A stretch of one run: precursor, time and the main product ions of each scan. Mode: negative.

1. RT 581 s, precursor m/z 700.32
[126.91]=67
[312.29]=440
[313.30]=74
[476.28]=110
[496.27]=47
[516.28]=69
[540.27]=42
[641.57]=1000
[642.58]=303

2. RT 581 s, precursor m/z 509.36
[126.91]=1000
[263.24]=661

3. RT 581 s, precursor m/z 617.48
[126.90]=468
[363.18]=626
[364.19]=234
[531.38]=1000
[532.37]=268
[532.39]=298
[533.37]=260
[601.45]=736
[602.45]=400
[617.48]=249

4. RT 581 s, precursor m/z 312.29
[126.90]=1000

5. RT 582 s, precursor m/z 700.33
[126.91]=41
[312.29]=789
[313.29]=111
[456.27]=66
[476.28]=119
[496.28]=129
[641.58]=1000
[642.58]=376

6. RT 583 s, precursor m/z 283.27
[282.25]=279
[283.27]=1000

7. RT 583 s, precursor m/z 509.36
[126.90]=1000
[509.27]=733

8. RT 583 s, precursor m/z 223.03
[149.01]=474
[223.03]=1000

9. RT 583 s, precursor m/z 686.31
[126.91]=283
[132.90]=93
[295.27]=88
[312.29]=674
[476.27]=176
[641.58]=1000
[642.57]=307

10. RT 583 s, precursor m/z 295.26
[238.91]=22
[295.22]=23
[295.26]=1000

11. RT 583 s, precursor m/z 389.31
[329.29]=1000

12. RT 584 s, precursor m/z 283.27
[221.07]=91
[283.26]=1000

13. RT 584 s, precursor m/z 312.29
[126.91]=959
[150.99]=1000
[184.02]=837

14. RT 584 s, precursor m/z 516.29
[126.90]=1000
[171.97]=248
[411.34]=280
[473.38]=350

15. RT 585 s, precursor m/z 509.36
[363.19]=933
[433.24]=933
[509.26]=1000

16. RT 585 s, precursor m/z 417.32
[255.23]=1000

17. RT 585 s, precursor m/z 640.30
[126.90]=1000
[161.10]=377

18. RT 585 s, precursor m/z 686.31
[126.90]=477
[312.29]=646
[313.30]=129
[456.27]=169
[476.28]=223
[496.28]=94
[641.57]=1000
[642.58]=509

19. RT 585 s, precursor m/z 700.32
[312.29]=751
[313.30]=158
[456.27]=74
[476.28]=115
[496.28]=115
[516.29]=127
[641.57]=1000
[642.58]=343

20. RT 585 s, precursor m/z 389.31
[315.19]=265
[329.29]=1000

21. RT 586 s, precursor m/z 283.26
[282.25]=110
[283.26]=1000

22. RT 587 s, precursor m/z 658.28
[126.91]=1000
[476.95]=230

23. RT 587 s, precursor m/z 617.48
[126.90]=230
[284.27]=119
[285.27]=130
[363.18]=1000
[364.19]=274
[365.18]=157
[531.37]=772
[532.38]=209
[533.38]=141
[601.45]=607
[602.45]=282
[617.48]=255

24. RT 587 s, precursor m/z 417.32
[255.23]=1000
[365.17]=952

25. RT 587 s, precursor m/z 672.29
[126.90]=541
[126.94]=160
[282.28]=193
[282.28]=193
[284.26]=1000
[285.26]=197
[448.25]=238
[468.25]=193

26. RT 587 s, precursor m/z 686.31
[126.90]=280
[134.90]=69
[312.29]=503
[313.29]=59
[456.27]=81
[469.26]=66
[476.27]=80
[496.28]=169
[641.58]=1000
[642.57]=289

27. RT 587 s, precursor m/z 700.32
[126.90]=43
[312.29]=677
[313.29]=171
[456.27]=55
[476.28]=118
[496.28]=93
[497.28]=47
[516.29]=113
[641.57]=1000
[642.58]=267

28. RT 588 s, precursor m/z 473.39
[457.34]=120
[473.38]=1000

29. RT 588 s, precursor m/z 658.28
[126.90]=1000
[312.28]=308
[312.29]=398
[641.40]=286

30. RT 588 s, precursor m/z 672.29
[126.91]=1000
[264.01]=220
[284.26]=824
[285.26]=194
[468.25]=282
[470.26]=251
[488.26]=278
[611.33]=216

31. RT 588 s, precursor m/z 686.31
[126.90]=54
[305.03]=55
[312.29]=241
[476.27]=58
[497.29]=47
[516.30]=50
[641.57]=1000
[642.57]=270

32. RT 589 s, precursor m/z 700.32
[126.90]=63
[312.29]=633
[313.29]=114
[456.27]=60
[476.28]=136
[496.28]=73
[516.29]=86
[641.57]=1000
[642.58]=311

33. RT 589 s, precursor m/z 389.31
[329.29]=1000

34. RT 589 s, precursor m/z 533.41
[473.39]=1000
[474.39]=255
[475.39]=50

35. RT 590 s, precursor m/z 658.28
[126.90]=1000

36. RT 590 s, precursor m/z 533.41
[126.90]=69
[473.38]=1000
[474.39]=356
[475.38]=94

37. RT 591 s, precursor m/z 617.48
[126.91]=500
[283.27]=1000
[284.27]=294
[285.27]=122
[363.19]=805
[364.19]=309
[531.37]=566
[532.38]=361
[601.45]=569
[602.45]=296
[603.47]=79
[617.48]=225

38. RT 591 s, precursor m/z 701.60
[305.00]=63
[312.29]=520
[313.29]=94
[456.27]=40
[476.27]=87
[477.28]=40
[496.28]=59
[641.57]=1000
[642.58]=437
[643.58]=122

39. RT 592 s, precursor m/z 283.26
[283.26]=1000

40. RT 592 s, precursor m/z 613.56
[283.26]=1000
[284.27]=153

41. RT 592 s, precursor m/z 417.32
[255.23]=1000
[283.26]=686

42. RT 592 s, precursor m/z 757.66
[112.99]=41
[116.93]=40
[283.26]=1000
[284.27]=177

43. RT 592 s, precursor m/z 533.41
[126.91]=111
[473.39]=1000
[474.39]=386
[475.39]=41

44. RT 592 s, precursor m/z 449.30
[126.91]=117
[283.27]=162
[284.27]=133
[285.27]=177
[363.18]=1000
[364.19]=117
[433.26]=632
[434.27]=154

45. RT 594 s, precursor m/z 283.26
[283.26]=1000
[283.29]=6

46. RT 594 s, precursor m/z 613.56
[283.26]=1000
[284.27]=162

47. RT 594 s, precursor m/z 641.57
[283.26]=1000
[284.27]=181

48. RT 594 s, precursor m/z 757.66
[283.26]=1000
[284.27]=145

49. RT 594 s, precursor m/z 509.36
[126.90]=880
[433.26]=1000
[509.25]=582

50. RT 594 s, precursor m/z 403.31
[325.26]=1000

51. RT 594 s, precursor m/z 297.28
[221.07]=667
[297.28]=1000

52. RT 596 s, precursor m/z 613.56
[283.26]=1000
[284.27]=147

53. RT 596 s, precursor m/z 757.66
[283.26]=1000
[284.27]=141

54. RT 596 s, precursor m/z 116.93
[100.93]=186
[116.93]=1000

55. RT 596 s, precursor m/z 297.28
[221.06]=585
[297.28]=1000

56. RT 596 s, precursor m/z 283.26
[265.25]=10
[283.26]=1000

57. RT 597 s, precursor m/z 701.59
[283.26]=53
[312.29]=149
[496.28]=95
[641.57]=1000
[642.57]=616
[643.58]=141

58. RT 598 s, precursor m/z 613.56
[283.26]=1000
[284.27]=158

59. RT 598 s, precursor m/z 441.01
[192.90]=1000

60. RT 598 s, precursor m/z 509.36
[126.91]=701
[299.04]=779
[509.27]=1000

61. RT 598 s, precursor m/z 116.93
[116.93]=1000

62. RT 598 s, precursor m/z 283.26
[283.26]=1000

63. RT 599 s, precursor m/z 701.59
[312.29]=118
[313.29]=63
[641.57]=1000
[642.57]=574
[643.58]=142

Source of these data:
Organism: Asparagopsis taxiformis
Instrument: Bruker timsTOF
This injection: material: gametophyte thalli; sampling year: 2022; time: Spring; temp: 18; site: Shikmona; sample source: sample
Study: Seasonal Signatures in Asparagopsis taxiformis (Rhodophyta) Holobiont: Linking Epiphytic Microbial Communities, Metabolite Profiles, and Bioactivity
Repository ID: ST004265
